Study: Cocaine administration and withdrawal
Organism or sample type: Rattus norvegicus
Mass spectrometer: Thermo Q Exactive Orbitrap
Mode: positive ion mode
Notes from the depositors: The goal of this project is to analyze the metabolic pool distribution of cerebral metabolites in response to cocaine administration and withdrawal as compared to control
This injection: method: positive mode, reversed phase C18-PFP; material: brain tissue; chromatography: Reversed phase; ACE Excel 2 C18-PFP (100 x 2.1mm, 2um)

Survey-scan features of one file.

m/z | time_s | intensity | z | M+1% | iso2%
290.0 | 224 | 3.9e4 | - | - | -
387.3 | 224 | 3.1e4 | - | - | -
364.2 | 224 | 3.0e4 | - | - | -
430.0 | 224 | 1.0e5 | - | - | -
416.4 | 224 | 1.0e5 | - | - | -
394.4 | 224 | 9.7e4 | - | - | -
406.9 | 224 | 9.6e4 | 1 | 44 | -
359.2 | 224 | 7.3e4 | - | - | -
396.1 | 224 | 7.2e4 | 1 | 34 | -
828.2 | 224 | 7.0e4 | 1 | 53 | 20
430.9 | 224 | 7.0e4 | - | - | -
424.0 | 224 | 6.9e4 | 1 | 26 | -
401.9 | 224 | 5.2e4 | - | - | -
406.2 | 224 | 5.2e4 | - | - | -
363.2 | 224 | 5.1e4 | - | - | -
190.1 | 224 | 4.9e4 | - | - | -
425.9 | 224 | 4.8e4 | - | - | -
399.9 | 224 | 4.7e4 | - | - | -
477.3 | 224 | 4.7e4 | - | - | -
466.7 | 224 | 4.6e4 | - | - | -
409.1 | 224 | 4.5e4 | - | - | -
432.2 | 224 | 4.1e4 | - | - | -
399.0 | 224 | 4.0e4 | - | - | -
482.3 | 224 | 3.9e4 | - | - | -
429.2 | 224 | 3.7e4 | - | - | -
474.7 | 224 | 3.7e4 | - | - | -
954.5 | 224 | 3.5e4 | - | - | -
318.0 | 224 | 3.4e4 | - | - | -
392.2 | 224 | 3.4e4 | - | - | -
444.8 | 224 | 3.2e4 | - | - | -
403.1 | 224 | 3.2e4 | - | - | -
459.3 | 224 | 3.2e4 | - | - | -
321.0 | 224 | 5.2e4 | - | - | -
410.1 | 224 | 3.6e4 | - | - | -
166.2 | 225 | 9.3e4 | - | - | -
345.2 | 225 | 8.5e4 | - | - | -
376.3 | 225 | 7.1e4 | - | - | -
562.3 | 225 | 4.8e4 | 1 | 38 | -
92.5 | 225 | 4.5e4 | - | - | -
346.2 | 225 | 4.4e4 | - | - | -
312.1 | 225 | 3.7e4 | - | - | -
868.6 | 225 | 3.5e4 | - | - | -
378.0 | 225 | 1.3e5 | 1 | 39 | -
377.1 | 225 | 1.0e5 | - | - | -
361.2 | 225 | 9.5e4 | 1 | 37 | -
360.2 | 225 | 6.6e4 | - | - | -
276.2 | 225 | 6.1e4 | 1 | 32 | -
95.2 | 225 | 5.8e4 | - | - | -
934.5 | 225 | 3.8e4 | - | - | -
880.9 | 226 | 3.6e4 | - | - | -
874.1 | 226 | 1.2e5 | - | - | -
749.5 | 226 | 4.0e4 | - | - | -
751.6 | 226 | 3.8e4 | 1 | 48 | -
333.2 | 226 | 3.1e4 | - | - | -
624.3 | 226 | 3.0e4 | - | - | -
185.2 | 226 | 1.1e5 | - | - | -
874.7 | 226 | 7.4e4 | - | - | -
375.3 | 226 | 6.1e4 | - | - | -
250.1 | 226 | 4.3e4 | - | - | -
86.5 | 226 | 3.3e4 | - | - | -
881.5 | 226 | 3.2e4 | - | - | -
438.3 | 227 | 4.7e4 | 1 | 46 | -
504.3 | 227 | 4.6e4 | - | - | -
882.1 | 227 | 4.2e4 | - | - | -
436.9 | 227 | 1.2e5 | - | - | -
447.9 | 227 | 7.9e4 | 1 | 22 | -
584.4 | 227 | 7.0e4 | - | - | -
194.1 | 227 | 5.7e4 | - | - | -
428.3 | 227 | 5.5e4 | - | - | -
903.6 | 227 | 5.1e4 | - | - | -
910.6 | 227 | 4.2e4 | - | - | -
607.0 | 227 | 3.3e4 | - | - | -
897.3 | 228 | 1.3e5 | 1 | 31 | -
889.4 | 228 | 1.3e5 | 1 | 28 | 25
852.3 | 228 | 5.6e4 | - | - | -
893.1 | 228 | 5.6e4 | 1 | 69 | -
867.2 | 228 | 4.4e4 | - | - | -
823.8 | 228 | 4.2e4 | - | - | -
891.4 | 228 | 4.2e4 | - | - | -
886.7 | 228 | 4.1e4 | - | - | -
885.2 | 228 | 3.8e4 | - | - | -
898.9 | 228 | 1.4e5 | - | - | -
896.6 | 228 | 1.2e5 | - | - | -
887.6 | 228 | 1.0e5 | - | - | -
313.1 | 228 | 6.9e4 | - | - | -
888.2 | 228 | 6.7e4 | - | - | -
883.2 | 228 | 4.9e4 | - | - | -
913.5 | 228 | 3.7e4 | - | - | -
856.3 | 228 | 3.5e4 | 1 | 50 | -
842.9 | 228 | 3.0e4 | - | - | -
904.4 | 228 | 4.1e4 | - | - | -
920.0 | 228 | 3.1e4 | 1 | 73 | -
944.0 | 228 | 3.1e4 | 1 | 69 | -
953.6 | 229 | 3.9e4 | - | - | -
998.7 | 229 | 3.4e4 | - | - | -
912.4 | 229 | 3.3e4 | - | - | -
847.3 | 229 | 3.0e4 | - | - | -
230.1 | 229 | 6.9e4 | - | - | -
193.2 | 229 | 6.5e4 | - | - | -
213.0 | 229 | 5.2e4 | - | - | -
272.1 | 229 | 4.0e4 | - | - | -
755.9 | 229 | 3.7e4 | - | - | -
846.6 | 229 | 3.3e4 | - | - | -
165.1 | 230 | 9.2e4 | - | - | -
875.8 | 230 | 8.6e4 | - | - | -
871.7 | 230 | 8.0e4 | - | - | -
460.3 | 230 | 5.4e4 | 1 | 31 | -
340.3 | 230 | 4.9e4 | - | - | -
882.6 | 230 | 3.2e4 | - | - | -
94.3 | 230 | 3.2e4 | - | - | -
526.4 | 230 | 3.1e4 | - | - | -
458.8 | 230 | 9.7e4 | - | - | -
450.4 | 230 | 7.5e4 | - | - | -
872.5 | 230 | 7.3e4 | - | - | -
606.5 | 230 | 6.3e4 | - | - | -
228.1 | 230 | 5.7e4 | - | - | -
211.1 | 230 | 4.7e4 | - | - | -
877.7 | 230 | 3.4e4 | 1 | 73 | -
864.2 | 230 | 3.3e4 | - | - | -
489.3 | 230 | 3.3e4 | - | - | -
858.6 | 231 | 8.2e4 | - | - | -
864.7 | 231 | 5.0e4 | 1 | 56 | -
868.6 | 231 | 4.4e4 | - | - | -
869.7 | 231 | 4.2e4 | - | - | -
930.1 | 231 | 3.5e4 | 1 | 72 | -
905.9 | 231 | 3.4e4 | - | - | -
952.9 | 231 | 7.9e4 | - | - | -
714.8 | 231 | 7.4e4 | 1 | 16 | -
455.4 | 231 | 4.9e4 | 1 | 35 | -
351.1 | 231 | 4.7e4 | - | - | -
469.9 | 231 | 3.7e4 | - | - | -
860.5 | 231 | 3.7e4 | - | - | -
779.7 | 231 | 1.0e5 | - | - | -
317.2 | 231 | 8.6e4 | - | - | -
857.5 | 231 | 7.3e4 | - | - | -
316.2 | 231 | 5.1e4 | - | - | -
910.0 | 231 | 4.2e4 | - | - | -
763.5 | 231 | 3.6e4 | - | - | -
386.2 | 231 | 3.1e4 | - | - | -
206.1 | 232 | 9.9e4 | - | - | -
333.1 | 232 | 8.7e4 | - | - | -
716.6 | 232 | 7.0e4 | - | - | -
628.5 | 232 | 6.3e4 | - | - | -
189.0 | 232 | 5.7e4 | - | - | -
722.1 | 232 | 4.7e4 | - | - | -
157.2 | 232 | 4.2e4 | - | - | -
482.3 | 233 | 4.9e4 | - | - | -
740.8 | 233 | 4.8e4 | - | - | -
725.6 | 233 | 4.1e4 | - | - | -
334.2 | 233 | 1.1e5 | - | - | -
352.2 | 233 | 9.4e4 | 1 | 24 | -
325.2 | 233 | 7.1e4 | 1 | 33 | -
628.2 | 233 | 6.3e4 | - | - | -
472.3 | 233 | 6.3e4 | 1 | 46 | -
621.8 | 233 | 5.2e4 | - | - | -
633.7 | 233 | 4.4e4 | - | - | -
966.7 | 233 | 4.1e4 | - | - | -
412.2 | 233 | 4.1e4 | - | - | -
799.4 | 233 | 3.8e4 | - | - | -
924.9 | 233 | 3.5e4 | - | - | -
411.2 | 233 | 3.2e4 | - | - | -
324.3 | 233 | 1.3e5 | - | - | -
626.1 | 233 | 1.3e5 | 1 | 59 | -
620.8 | 233 | 7.8e4 | - | - | -
402.1 | 233 | 7.3e4 | 1 | 40 | -
620.0 | 233 | 7.0e4 | - | - | -
624.0 | 233 | 6.1e4 | - | - | -
635.1 | 233 | 6.0e4 | - | - | -
920.7 | 233 | 6.0e4 | 1 | 62 | -
922.9 | 233 | 5.7e4 | 1 | 51 | -
410.1 | 233 | 5.5e4 | - | - | -
656.0 | 233 | 5.2e4 | - | - | -
925.9 | 233 | 5.1e4 | 1 | 50 | -
404.1 | 233 | 5.0e4 | - | - | -
631.5 | 233 | 4.8e4 | - | - | -
650.5 | 233 | 3.9e4 | - | - | -
927.5 | 233 | 3.8e4 | - | - | -
657.2 | 233 | 3.8e4 | - | - | -
929.7 | 233 | 3.4e4 | - | - | -
413.2 | 233 | 3.2e4 | - | - | -
391.1 | 233 | 3.0e4 | - | - | -
653.0 | 233 | 3.0e4 | - | - | -
401.1 | 234 | 8.3e4 | - | - | -
299.6 | 234 | 5.2e4 | - | - | -
496.7 | 234 | 3.8e4 | - | - | -
630.9 | 234 | 3.6e4 | - | - | -
392.1 | 234 | 3.0e4 | 1 | 33 | -
455.4 | 235 | 4.0e4 | - | - | -
173.0 | 235 | 8.6e4 | - | - | -
846.4 | 235 | 7.1e4 | 1 | 45 | -
911.9 | 235 | 5.0e4 | - | - | -
335.2 | 235 | 4.8e4 | - | - | -
504.5 | 235 | 4.1e4 | - | - | -
222.0 | 235 | 3.9e4 | - | - | -
190.1 | 235 | 3.7e4 | - | - | -
512.0 | 236 | 1.4e5 | - | - | -
847.1 | 236 | 8.2e4 | - | - | -
842.2 | 236 | 6.9e4 | - | - | -
494.3 | 236 | 6.1e4 | - | - | -
832.8 | 236 | 5.8e4 | - | - | -
849.9 | 236 | 5.5e4 | - | - | -
838.9 | 236 | 5.2e4 | 1 | 42 | -
672.5 | 236 | 5.0e4 | - | - | -
853.3 | 236 | 3.3e4 | 1 | 80 | -
329.5 | 236 | 3.2e4 | - | - | -
863.7 | 236 | 3.1e4 | - | - | -
505.2 | 236 | 3.0e4 | - | - | -
972.8 | 236 | 1.3e5 | 1 | 36 | -
502.9 | 236 | 9.3e4 | - | - | -
848.2 | 236 | 8.4e4 | - | - | -
164.1 | 236 | 7.5e4 | - | - | -
513.9 | 236 | 5.4e4 | - | - | -
832.4 | 236 | 4.9e4 | 1 | 72 | -
938.8 | 236 | 3.1e4 | - | - | -
862.7 | 236 | 3.0e4 | - | - | -
975.7 | 236 | 9.8e4 | 1 | 61 | -
224.1 | 236 | 6.7e4 | - | - | -
129.2 | 236 | 5.5e4 | - | - | -
983.6 | 236 | 5.1e4 | - | - | -
838.3 | 236 | 5.0e4 | - | - | -
813.4 | 236 | 4.5e4 | - | - | -
948.8 | 236 | 4.1e4 | - | - | -
798.4 | 236 | 4.0e4 | - | - | -
170.2 | 236 | 4.0e4 | - | - | -
223.1 | 236 | 3.7e4 | - | - | -
673.3 | 236 | 3.6e4 | - | - | -
981.2 | 236 | 3.5e4 | - | - | -
969.9 | 236 | 3.2e4 | - | - | -
844.4 | 236 | 3.1e4 | 1 | 70 | -
148.1 | 236 | 3.0e4 | - | - | -
824.2 | 236 | 2.9e4 | - | - | -
972.4 | 237 | 1.2e5 | - | - | -
211.4 | 237 | 8.2e4 | - | - | -
963.7 | 237 | 7.6e4 | 1 | 54 | -
977.3 | 237 | 7.4e4 | - | - | -
811.0 | 237 | 6.7e4 | 1 | 55 | -
904.7 | 237 | 5.4e4 | - | - | -
967.5 | 237 | 5.4e4 | - | - | -
898.3 | 237 | 4.6e4 | 1 | 40 | -
814.1 | 237 | 4.3e4 | - | - | -
177.0 | 237 | 4.0e4 | - | - | -
840.0 | 237 | 3.9e4 | - | - | -
980.2 | 237 | 3.5e4 | - | - | -
974.2 | 237 | 3.4e4 | - | - | -
894.8 | 237 | 3.2e4 | - | - | -
284.0 | 237 | 3.0e4 | - | - | -
997.0 | 237 | 7.7e4 | 1 | 62 | -
159.2 | 237 | 6.4e4 | - | - | -
810.5 | 237 | 5.1e4 | 1 | 72 | -
797.0 | 237 | 4.3e4 | - | - | -
895.6 | 237 | 3.7e4 | 1 | 88 | -
191.2 | 237 | 3.6e4 | - | - | -
794.8 | 237 | 3.5e4 | - | - | -
934.6 | 237 | 3.3e4 | 1 | 90 | -
178.2 | 237 | 2.9e4 | - | - | -
306.2 | 238 | 1.5e5 | 1 | 20 | 14
293.0 | 238 | 1.1e5 | - | - | -
997.7 | 238 | 8.0e4 | - | - | -
887.2 | 238 | 7.3e4 | 1 | 31 | -
900.6 | 238 | 6.7e4 | 1 | 58 | -
903.1 | 238 | 6.5e4 | 1 | 69 | -
217.1 | 238 | 5.7e4 | - | - | -
274.1 | 238 | 4.5e4 | 1 | 32 | -
892.5 | 238 | 4.4e4 | - | - | -
526.5 | 238 | 3.9e4 | - | - | -
160.2 | 238 | 3.5e4 | - | - | -
785.7 | 238 | 3.4e4 | 1 | 64 | -
966.6 | 238 | 3.2e4 | - | - | -
817.7 | 238 | 3.1e4 | - | - | -
524.9 | 238 | 9.7e4 | 1 | 36 | -
824.6 | 238 | 5.7e4 | 1 | 44 | -
536.0 | 238 | 4.4e4 | - | - | -
104.3 | 238 | 3.7e4 | - | - | -
969.1 | 238 | 3.7e4 | - | - | -
841.0 | 238 | 3.4e4 | - | - | -
897.1 | 238 | 3.4e4 | - | - | -
823.0 | 238 | 3.1e4 | - | - | -
836.7 | 238 | 8.6e4 | 1 | 44 | -
294.1 | 238 | 7.2e4 | - | - | -
835.6 | 238 | 7.0e4 | - | - | -
843.9 | 238 | 6.4e4 | - | - | -
317.2 | 238 | 6.2e4 | - | - | -
318.1 | 238 | 5.6e4 | - | - | -
146.3 | 238 | 5.3e4 | - | - | -
987.3 | 238 | 5.2e4 | - | - | -
516.2 | 238 | 3.6e4 | - | - | -
893.0 | 238 | 3.6e4 | - | - | -
825.0 | 238 | 3.1e4 | - | - | -
836.1 | 239 | 1.1e5 | 1 | 29 | -
841.7 | 239 | 9.6e4 | 1 | 47 | -
305.1 | 239 | 5.5e4 | - | - | -
890.8 | 239 | 3.2e4 | - | - | -
179.2 | 239 | 3.2e4 | - | - | -
855.9 | 239 | 3.1e4 | - | - | -
203.1 | 239 | 6.1e4 | - | - | -
225.1 | 239 | 4.9e4 | - | - | -
932.1 | 239 | 4.0e4 | - | - | -
770.7 | 239 | 3.0e4 | - | - | -
942.7 | 240 | 3.3e4 | - | - | -
548.2 | 240 | 4.1e4 | - | - | -
546.9 | 241 | 9.6e4 | - | - | -
538.5 | 241 | 7.5e4 | - | - | -
557.9 | 241 | 5.7e4 | - | - | -
242.1 | 241 | 4.8e4 | - | - | -
878.3 | 241 | 4.0e4 | - | - | -
549.0 | 241 | 3.1e4 | - | - | -
298.2 | 241 | 7.0e4 | - | - | -
299.2 | 241 | 5.1e4 | - | - | -
879.6 | 241 | 3.3e4 | - | - | -
773.8 | 242 | 1.4e5 | 1 | 26 | -
927.3 | 242 | 4.1e4 | - | - | -
973.7 | 242 | 3.8e4 | - | - | -
877.6 | 242 | 3.4e4 | - | - | -
775.9 | 242 | 8.4e4 | 1 | 45 | -
785.9 | 242 | 5.9e4 | 1 | 57 | -
936.5 | 242 | 4.5e4 | 1 | 66 | -
340.3 | 242 | 4.5e4 | - | - | -
902.7 | 242 | 4.3e4 | - | - | -
790.0 | 242 | 3.9e4 | 1 | 41 | -
570.1 | 242 | 3.7e4 | - | - | -
830.3 | 242 | 3.3e4 | - | - | -
721.3 | 242 | 3.0e4 | - | - | -
952.1 | 243 | 9.5e4 | 1 | 37 | -
560.3 | 243 | 5.7e4 | - | - | -
580.0 | 243 | 5.1e4 | - | - | -
391.1 | 243 | 4.3e4 | 1 | 34 | -
797.5 | 243 | 3.8e4 | - | - | -
721.8 | 243 | 3.3e4 | - | - | -
951.2 | 243 | 3.1e4 | - | - | -
789.2 | 243 | 6.2e4 | 1 | 67 | 26
964.7 | 243 | 4.7e4 | 1 | 94 | -
869.6 | 243 | 3.2e4 | - | - | -
970.3 | 244 | 4.5e4 | 1 | 81 | -
936.9 | 244 | 3.5e4 | - | - | -
101.2 | 244 | 3.5e4 | - | - | -
969.4 | 244 | 3.2e4 | - | - | -
314.2 | 244 | 3.0e4 | - | - | -
852.2 | 244 | 4.4e4 | - | - | -
863.7 | 244 | 4.0e4 | - | - | -
849.5 | 244 | 4.7e4 | - | - | -
592.4 | 244 | 4.4e4 | 1 | 21 | -
602.3 | 244 | 3.8e4 | - | - | -
781.0 | 244 | 3.1e4 | - | - | -
405.7 | 245 | 1.1e5 | - | - | -
590.9 | 245 | 7.2e4 | - | - | -
816.1 | 245 | 4.8e4 | - | - | -
582.5 | 245 | 4.8e4 | - | - | -
850.5 | 245 | 4.1e4 | - | - | -
907.6 | 245 | 6.4e4 | - | - | -
948.5 | 246 | 3.9e4 | - | - | -
935.3 | 246 | 3.4e4 | - | - | -
363.1 | 246 | 3.0e4 | - | - | -
129.2 | 246 | 9.6e4 | - | - | -
161.1 | 246 | 7.7e4 | - | - | -
300.3 | 246 | 5.7e4 | - | - | -
301.3 | 246 | 4.0e4 | - | - | -
331.2 | 246 | 3.8e4 | - | - | -
414.6 | 246 | 3.6e4 | - | - | -
900.3 | 246 | 3.3e4 | - | - | -
614.6 | 246 | 3.1e4 | - | - | -
420.4 | 247 | 1.3e5 | - | - | -
613.0 | 247 | 6.5e4 | - | - | -
201.0 | 247 | 5.1e4 | - | - | -
624.2 | 247 | 5.0e4 | - | - | -
422.0 | 247 | 4.1e4 | 1 | 40 | -
194.3 | 247 | 6.5e4 | - | - | -
622.3 | 247 | 6.2e4 | - | - | -
862.4 | 247 | 4.8e4 | - | - | -
326.1 | 247 | 4.5e4 | - | - | -
882.8 | 247 | 3.8e4 | - | - | -
868.7 | 247 | 3.5e4 | - | - | -
974.2 | 247 | 3.0e4 | - | - | -
211.4 | 248 | 1.3e5 | - | - | -
858.6 | 248 | 7.8e4 | - | - | -
825.4 | 248 | 5.5e4 | - | - | -
855.8 | 248 | 4.7e4 | - | - | -
860.9 | 248 | 4.4e4 | - | - | -
872.5 | 248 | 3.5e4 | - | - | -
977.0 | 248 | 3.1e4 | - | - | -
936.2 | 248 | 3.0e4 | - | - | -
927.3 | 248 | 9.3e4 | - | - | -
926.4 | 248 | 8.4e4 | - | - | -
929.8 | 248 | 6.9e4 | 1 | 51 | -
746.1 | 248 | 5.9e4 | - | - | -
884.1 | 248 | 5.3e4 | - | - | -
901.7 | 248 | 5.2e4 | - | - | -
996.6 | 248 | 4.8e4 | 1 | 66 | -
858.2 | 248 | 4.7e4 | - | - | -
955.8 | 248 | 4.5e4 | - | - | -
859.1 | 248 | 4.4e4 | - | - | -
694.7 | 248 | 4.3e4 | 1 | 62 | -
853.3 | 248 | 4.3e4 | - | - | -
912.7 | 248 | 3.9e4 | - | - | -
360.3 | 248 | 3.6e4 | - | - | -
697.7 | 248 | 3.4e4 | - | - | -
947.5 | 248 | 3.4e4 | - | - | -
851.6 | 248 | 3.3e4 | - | - | -
418.3 | 248 | 3.1e4 | - | - | -
943.4 | 248 | 3.0e4 | 1 | 70 | -
435.2 | 248 | 1.1e5 | - | - | -
